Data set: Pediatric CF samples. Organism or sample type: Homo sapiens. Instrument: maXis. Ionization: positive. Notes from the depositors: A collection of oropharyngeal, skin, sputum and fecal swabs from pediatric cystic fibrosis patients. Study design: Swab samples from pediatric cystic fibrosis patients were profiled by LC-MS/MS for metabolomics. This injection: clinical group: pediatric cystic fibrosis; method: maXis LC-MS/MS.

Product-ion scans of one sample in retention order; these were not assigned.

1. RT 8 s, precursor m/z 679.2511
"Mass","rel_int (%)"
"337.1053","53"
"338.1014","5"
"365.1342","100"
"366.1396","16"
"367.1503","5"

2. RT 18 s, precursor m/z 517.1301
"Mass","rel_int (%)"
"177.0080","6"
"191.0249","7"
"193.0010","6"
"203.0493","7"
"219.0177","5"
"229.0216","10"
"233.0339","7"
"234.0363","7"
"235.0131","7"
"236.9972","6"
"237.0221","6"
"247.0050","6"
"255.0539","5"
"261.0233","6"
"281.0755","6"
"321.0450","6"
"335.0933","7"
"337.1043","100"
"338.1076","14"
"349.0981","5"
"365.1020","16"
"517.1242","6"

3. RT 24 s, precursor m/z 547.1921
"Mass","rel_int (%)"
"233.0759","14"
"337.1032","100"
"338.1088","12"
"339.1091","5"

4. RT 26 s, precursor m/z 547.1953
"Mass","rel_int (%)"
"233.0752","15"
"337.1036","100"
"338.1074","19"

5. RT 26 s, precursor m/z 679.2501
"Mass","rel_int (%)"
"337.1043","45"
"338.1059","7"
"365.1346","100"
"366.1373","15"
"367.1410","4"

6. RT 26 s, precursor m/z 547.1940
"Mass","rel_int (%)"
"233.0807","15"
"234.0858","4"
"337.1041","100"
"338.1057","28"
"365.1315","4"

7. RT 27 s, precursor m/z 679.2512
"Mass","rel_int (%)"
"337.1025","52"
"338.1082","8"
"365.1346","100"
"366.1393","21"

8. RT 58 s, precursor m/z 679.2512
"Mass","rel_int (%)"
"337.1026","57"
"338.1032","8"
"365.1356","100"
"366.1373","28"

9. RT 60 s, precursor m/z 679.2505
"Mass","rel_int (%)"
"337.1024","55"
"338.1056","9"
"365.1350","100"
"366.1373","25"
"367.1373","5"

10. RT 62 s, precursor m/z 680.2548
"Mass","rel_int (%)"
"337.1042","41"
"338.1076","13"
"365.1350","100"
"366.1362","24"

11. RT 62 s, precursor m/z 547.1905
"Mass","rel_int (%)"
"233.0778","19"
"234.0827","5"
"337.1050","100"
"338.1064","31"
"339.1012","5"
"372.0718","4"
"419.8744","4"

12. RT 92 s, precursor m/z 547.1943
"Mass","rel_int (%)"
"163.0372","5"
"209.0480","5"
"233.0782","10"
"337.1024","100"
"338.1079","13"

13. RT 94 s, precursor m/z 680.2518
"Mass","rel_int (%)"
"337.1059","52"
"338.1034","19"
"365.1336","100"
"366.1409","21"

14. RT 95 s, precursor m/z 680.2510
"Mass","rel_int (%)"
"243.0978","4"
"337.1040","44"
"338.1088","7"
"365.1338","100"
"366.1379","29"

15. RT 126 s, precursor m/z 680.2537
"Mass","rel_int (%)"
"337.1036","46"
"338.1085","7"
"339.1027","5"
"365.1339","100"
"366.1374","24"
"367.1400","9"

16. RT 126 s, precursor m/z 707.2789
"Mass","rel_int (%)"
"351.9702","10"
"365.1349","100"
"366.1428","36"
"367.1524","8"
"404.9576","11"
"412.7596","6"
"437.8548","11"
"461.0697","8"
"509.2654","10"
"512.9944","10"
"525.8786","9"
"598.0974","6"
"630.7504","7"
"660.8357","9"

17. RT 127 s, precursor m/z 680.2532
"Mass","rel_int (%)"
"337.1039","59"
"338.1032","10"
"339.1072","6"
"365.1346","100"
"366.1364","31"
"367.1369","7"

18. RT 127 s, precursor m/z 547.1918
"Mass","rel_int (%)"
"233.0813","13"
"235.2446","6"
"285.9876","7"
"325.0134","4"
"337.1026","100"
"338.1037","22"
"339.1235","7"
"365.1332","5"
"373.0920","5"
"448.0175","4"
"472.1506","4"
"490.9426","4"

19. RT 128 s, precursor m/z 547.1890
"Mass","rel_int (%)"
"164.9213","6"
"233.0748","16"
"337.1046","100"
"338.1144","12"
"390.9599","7"
"411.9538","5"
"477.1386","5"

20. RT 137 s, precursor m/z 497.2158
"Mass","rel_int (%)"
"183.0997","11"
"260.2392","5"
"264.9430","5"
"303.0377","5"
"337.1046","100"
"338.1111","21"
"417.0986","4"

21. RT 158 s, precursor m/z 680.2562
"Mass","rel_int (%)"
"337.1035","39"
"338.1113","6"
"365.1330","100"
"366.1350","15"
"367.1415","6"

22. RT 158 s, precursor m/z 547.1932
"Mass","rel_int (%)"
"233.0802","10"
"337.1032","100"
"338.1097","11"

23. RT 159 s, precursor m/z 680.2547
"Mass","rel_int (%)"
"337.1036","42"
"338.1052","10"
"365.1355","100"
"366.1372","19"

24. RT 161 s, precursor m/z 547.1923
"Mass","rel_int (%)"
"149.0559","5"
"233.0755","17"
"252.9974","5"
"337.1037","100"
"338.1043","18"
"365.1317","9"
"423.0354","4"

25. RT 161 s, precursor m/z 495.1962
"Mass","rel_int (%)"
"127.0358","5"
"139.0347","7"
"153.0526","11"
"155.0651","5"
"160.9864","6"
"163.0970","5"
"170.0519","6"
"185.0846","14"
"195.0112","7"
"224.0606","6"
"225.1028","7"
"243.0999","7"
"265.0568","5"
"273.0638","5"
"274.0138","5"
"300.9067","6"
"300.9625","5"
"304.0725","6"
"306.9370","6"
"327.0141","5"
"337.1035","100"
"337.1682","8"
"338.1053","35"
"356.9957","6"
"380.6732","5"
"391.9373","6"
"407.1191","6"
"453.1958","5"

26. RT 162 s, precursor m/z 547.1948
"Mass","rel_int (%)"
"163.0764","4"
"233.0783","14"
"287.0704","4"
"337.1053","100"
"338.1057","19"
"339.1099","5"
"355.1014","5"
"437.0324","5"

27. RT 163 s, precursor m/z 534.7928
"Mass","rel_int (%)"
"126.0500","6"
"127.0864","14"
"142.9507","7"
"155.0809","53"
"189.0501","8"
"200.1051","9"
"244.1311","11"
"252.1322","13"
"253.1393","7"
"320.0269","8"
"337.1010","100"
"338.1049","18"
"339.9117","8"
"360.6931","16"
"361.1956","6"
"365.1348","14"
"380.2237","7"
"396.4650","8"
"396.8205","6"
"413.8767","8"
"428.9021","8"
"430.9014","9"
"438.1929","7"
"457.7537","21"
"458.7659","12"
"517.9673","7"
"526.3019","7"
"534.7936","21"

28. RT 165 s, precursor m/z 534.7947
"Mass","rel_int (%)"
"127.0861","8"
"137.0610","5"
"149.0589","11"
"150.0605","8"
"195.1140","5"
"211.0913","7"
"248.0609","5"
"311.0314","5"
"318.0510","7"
"324.9276","6"
"337.1019","100"
"337.2157","6"
"338.1021","17"
"342.9778","7"
"343.0358","7"
"353.7388","7"
"360.1757","8"
"365.1366","21"
"366.1396","10"
"371.0383","7"
"374.3376","5"
"400.2836","5"
"416.4924","5"
"424.4998","6"
"434.0036","7"
"457.7586","8"
"458.2545","6"
"512.4595","7"

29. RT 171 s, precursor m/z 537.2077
"Mass","rel_int (%)"
"223.0971","12"
"225.1079","11"
"337.1057","100"
"338.1050","22"
"365.1393","5"

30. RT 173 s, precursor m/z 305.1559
"Mass","rel_int (%)"
"103.0052","5"
"103.0564","9"
"105.0331","5"
"115.9984","6"
"123.0428","20"
"135.0442","8"
"137.0614","10"
"143.0039","6"
"147.0415","6"
"151.0052","5"
"154.0810","6"
"158.0247","6"
"173.0443","8"
"178.9992","5"
"181.0514","12"
"182.0692","9"
"186.0893","7"
"191.0022","6"
"195.0471","6"
"197.0190","7"
"203.0590","10"
"226.0441","6"
"230.0918","5"
"239.0540","17"
"267.0493","6"
"271.0420","8"
"274.9978","6"
"305.1548","100"

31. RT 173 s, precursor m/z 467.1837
"Mass","rel_int (%)"
"120.0817","8"
"161.0820","6"
"163.0739","8"
"164.0391","6"
"189.0796","10"
"203.0067","7"
"222.0546","6"
"223.1270","9"
"243.1254","8"
"255.0655","8"
"256.0958","6"
"257.0668","12"
"257.0960","7"
"267.1155","12"
"285.0836","13"
"286.1523","6"
"316.0486","7"
"323.1326","9"
"324.1456","9"
"325.1291","11"
"333.0083","8"
"371.0786","6"
"371.1518","8"
"383.6842","6"
"391.1665","6"
"420.1026","6"
"449.1728","9"
"467.1889","100"

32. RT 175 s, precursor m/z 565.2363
"Mass","rel_int (%)"
"95.0110","8"
"139.0397","12"
"149.0582","8"
"178.9993","7"
"219.0159","14"
"237.0860","7"
"243.0222","8"
"245.0413","10"
"250.1136","8"
"251.1272","100"
"252.1355","20"
"253.1037","13"
"253.1490","8"
"258.1085","9"
"283.1515","9"
"313.0648","12"
"337.1001","39"
"354.0466","7"
"365.1358","67"
"366.1411","22"
"367.1414","7"
"388.0480","8"
"398.9738","7"
"403.0942","9"
"424.8956","8"
"425.8624","7"
"444.9573","7"
"457.2381","7"

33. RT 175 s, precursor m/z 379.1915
"Mass","rel_int (%)"
"111.0806","9"
"134.0480","8"
"139.0195","8"
"149.0626","16"
"153.0054","9"
"159.0296","9"
"173.0618","10"
"181.0439","25"
"189.0044","8"
"189.0436","10"
"191.0309","8"
"197.0102","15"
"197.0906","8"
"200.0884","10"
"207.1057","9"
"215.0218","15"
"233.0732","7"
"233.0990","9"
"240.0988","7"
"249.1102","7"
"252.9948","7"
"273.9856","8"
"275.0960","7"
"277.0627","7"
"323.2256","7"
"359.2413","7"
"377.2690","7"
"379.1953","100"

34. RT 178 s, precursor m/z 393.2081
"Mass","rel_int (%)"
"116.9840","8"
"120.0791","7"
"130.0211","9"
"151.0396","8"
"158.0010","8"
"165.0532","9"
"165.0999","12"
"171.0107","10"
"192.8799","8"
"199.0506","7"
"209.0826","8"
"214.9536","8"
"221.0321","9"
"225.0587","7"
"234.0770","8"
"234.9965","7"
"251.1471","9"
"252.8697","10"
"257.0729","9"
"259.0497","9"
"260.9803","8"
"267.0141","8"
"273.9922","8"
"276.1115","7"
"286.0365","8"
"307.0758","9"
"391.2006","11"
"393.2075","100"

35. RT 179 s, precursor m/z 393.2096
"Mass","rel_int (%)"
"113.0570","9"
"125.0574","8"
"125.9814","10"
"141.0924","12"
"147.1162","9"
"149.0253","8"
"161.0166","11"
"165.0199","12"
"167.0719","11"
"168.0249","9"
"181.0404","10"
"181.0636","10"
"183.0285","9"
"183.0970","8"
"187.0221","10"
"187.0665","12"
"199.0402","8"
"205.0735","12"
"215.0300","8"
"217.1009","10"
"218.1057","11"
"241.0009","12"
"253.0487","12"
"259.0180","14"
"261.1278","9"
"263.0057","11"
"293.1139","8"
"393.2107","100"

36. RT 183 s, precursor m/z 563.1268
"Mass","rel_int (%)"
"158.9951","6"
"159.1105","4"
"197.0946","4"
"201.0111","5"
"219.0122","5"
"251.0763","5"
"251.1250","100"
"252.1299","15"
"307.0081","4"
"325.0573","5"
"333.0386","4"
"337.0570","6"
"337.1015","19"
"343.0678","8"
"365.1324","8"
"385.0816","5"
"403.0884","19"
"427.0869","5"
"430.0695","4"
"445.0946","4"
"517.1297","9"
"518.1219","8"

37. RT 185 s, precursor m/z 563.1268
"Mass","rel_int (%)"
"174.0572","4"
"205.1297","4"
"206.0958","6"
"237.0220","5"
"249.1055","7"
"251.1245","100"
"252.1242","10"
"268.0388","5"
"301.0612","4"
"305.0978","5"
"337.1046","21"
"338.1048","7"
"339.1227","4"
"343.0862","4"
"349.0551","5"
"351.1720","6"
"365.1342","43"
"381.0904","5"
"390.0884","6"
"403.0875","6"
"427.0858","6"
"441.1736","6"
"460.9511","4"
"499.2102","4"
"517.1268","5"

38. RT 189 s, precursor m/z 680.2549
"Mass","rel_int (%)"
"337.1039","52"
"338.1067","11"
"365.1339","100"
"366.1389","27"
"367.1391","5"

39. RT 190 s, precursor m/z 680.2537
"Mass","rel_int (%)"
"337.1031","44"
"338.1072","10"
"365.1355","100"
"366.1392","19"

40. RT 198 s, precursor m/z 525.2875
"Mass","rel_int (%)"
"145.0448","7"
"146.9709","6"
"153.0162","5"
"167.0279","6"
"181.0413","5"
"185.0784","5"
"221.0163","5"
"224.0892","6"
"229.2309","6"
"243.0171","6"
"259.0986","6"
"263.9352","7"
"265.1387","10"
"281.1330","16"
"282.0864","6"
"283.1465","7"
"301.1070","5"
"306.0664","6"
"330.9204","6"
"337.1037","58"
"338.1077","23"
"349.1126","6"
"366.1416","8"
"372.8333","6"
"417.0493","5"
"421.0863","7"
"479.2343","6"
"525.2905","100"

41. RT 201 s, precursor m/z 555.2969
"Mass","rel_int (%)"
"110.1140","10"
"139.0192","9"
"149.0574","12"
"155.1085","10"
"179.0533","11"
"180.9363","11"
"239.1239","15"
"249.0263","8"
"251.1068","9"
"259.0985","14"
"264.0522","8"
"279.0542","15"
"293.0924","9"
"298.1396","12"
"309.1265","13"
"311.1848","12"
"313.1558","9"
"327.0388","8"
"331.1071","9"
"337.1056","29"
"364.0798","8"
"367.1844","11"
"375.0409","8"
"376.9862","10"
"421.0678","10"
"523.2758","9"
"553.2947","12"
"555.2983","100"

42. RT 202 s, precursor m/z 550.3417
"Mass","rel_int (%)"
"105.0379","10"
"109.0255","6"
"123.0602","6"
"133.0843","11"
"188.1226","7"
"207.0114","6"
"233.0775","18"
"235.0979","11"
"237.1078","7"
"239.1261","9"
"274.0715","6"
"279.1370","7"
"288.0712","7"
"298.1189","8"
"331.1136","6"
"337.1044","100"
"337.1686","7"
"338.1069","40"
"339.1139","14"
"354.2137","7"
"365.1357","20"
"366.1380","10"
"377.4624","6"
"429.8705","8"
"434.2002","8"
"441.6962","6"
"482.2584","7"
"533.3710","7"

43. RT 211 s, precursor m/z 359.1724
"Mass","rel_int (%)"
"98.0167","5"
"98.0629","5"
"105.0331","100"
"127.0720","4"
"149.0570","5"
"163.0760","24"
"164.0727","5"
"181.0487","7"
"184.0221","6"
"199.0650","4"
"202.0616","4"
"213.0447","4"
"215.0718","4"
"218.0718","4"
"219.0856","4"
"233.0654","12"
"235.0835","8"
"265.1160","5"
"299.0834","4"
"335.0584","5"
"359.1740","5"

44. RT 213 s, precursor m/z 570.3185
"Mass","rel_int (%)"
"149.0616","10"
"188.0587","12"
"189.0932","12"
"213.1057","11"
"233.1149","13"
"243.1179","10"
"249.1110","74"
"251.1324","12"
"253.1289","22"
"265.1082","10"
"267.0584","9"
"274.0753","9"
"295.0762","12"
"323.1573","10"
"326.2014","9"
"337.0968","12"
"342.1580","10"
"343.0642","9"
"344.4076","12"
"354.7095","10"
"365.1400","9"
"381.1245","13"
"383.1483","11"
"411.1577","10"
"471.0426","9"
"479.1526","10"
"523.2647","9"
"570.3204","100"

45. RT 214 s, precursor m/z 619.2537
"Mass","rel_int (%)"
"181.0507","11"
"205.0983","8"
"230.9829","6"
"235.1316","12"
"260.0024","7"
"273.0545","6"
"293.1321","9"
"297.0628","6"
"302.1208","7"
"307.1497","15"
"308.1547","7"
"311.1422","26"
"323.0935","7"
"323.1353","6"
"337.1014","22"
"343.1761","6"
"349.1074","14"
"365.1337","28"
"381.0992","6"
"389.0912","8"
"398.0460","7"
"413.0953","6"
"459.1678","7"
"467.1169","6"
"473.1955","32"
"474.2178","8"
"557.1990","6"
"619.2513","100"

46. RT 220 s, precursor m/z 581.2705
"Mass","rel_int (%)"
"267.1559","100"
"268.1588","11"
"337.1034","11"

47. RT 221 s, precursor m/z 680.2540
"Mass","rel_int (%)"
"337.1034","46"
"338.1064","6"
"365.1342","100"
"366.1384","26"

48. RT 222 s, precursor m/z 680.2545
"Mass","rel_int (%)"
"181.0461","5"
"337.1043","49"
"338.1055","14"
"365.1341","100"
"366.1387","25"

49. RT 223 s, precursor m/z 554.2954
"Mass","rel_int (%)"
"126.1169","47"
"155.1063","34"
"181.0451","70"
"195.1119","34"
"219.1466","100"
"228.1737","39"
"239.1201","44"
"267.1644","76"
"279.1309","78"
"307.0930","35"
"307.1391","48"
"309.1623","55"
"311.1260","58"
"312.1428","35"
"329.1478","47"
"337.1079","96"
"338.1064","80"
"357.1426","36"
"361.2230","48"
"365.1366","60"
"389.2212","64"
"413.0376","45"
"427.1517","35"
"429.9682","37"
"473.2461","38"
"476.0833","36"
"497.6035","35"
"551.2859","35"

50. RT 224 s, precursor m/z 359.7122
"Mass","rel_int (%)"
"87.0391","5"
"89.0621","6"
"97.0309","6"
"105.0329","84"
"106.0389","5"
"113.0596","5"
"137.0607","5"
"145.1042","5"
"163.0734","100"
"164.0786","14"
"165.0872","4"
"181.0491","46"
"189.0668","6"
"192.1110","5"
"194.0150","5"
"207.1040","5"
"208.9620","5"
"210.0688","6"
"235.0367","5"
"245.0637","5"
"256.0452","5"
"259.0614","5"
"259.0872","5"
"287.0902","5"
"289.1790","5"
"299.1164","7"
"312.0566","5"
"337.1717","8"

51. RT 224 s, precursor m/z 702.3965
"Mass","rel_int (%)"
"163.0752","48"
"200.1125","6"
"205.0865","5"
"219.0329","7"
"262.1585","6"
"305.1400","7"
"328.1067","7"
"337.1021","11"
"358.1543","5"
"363.1552","5"
"365.1411","16"
"383.1768","5"
"385.2239","5"
"386.1776","5"
"389.1180","5"
"397.1279","8"
"409.0501","10"
"446.2324","6"
"476.1440","7"
"512.1630","5"
"573.6439","7"
"600.1226","6"
"607.2613","5"
"612.5349","5"
"650.1658","5"
"699.2696","5"
"700.3893","6"
"702.3976","100"
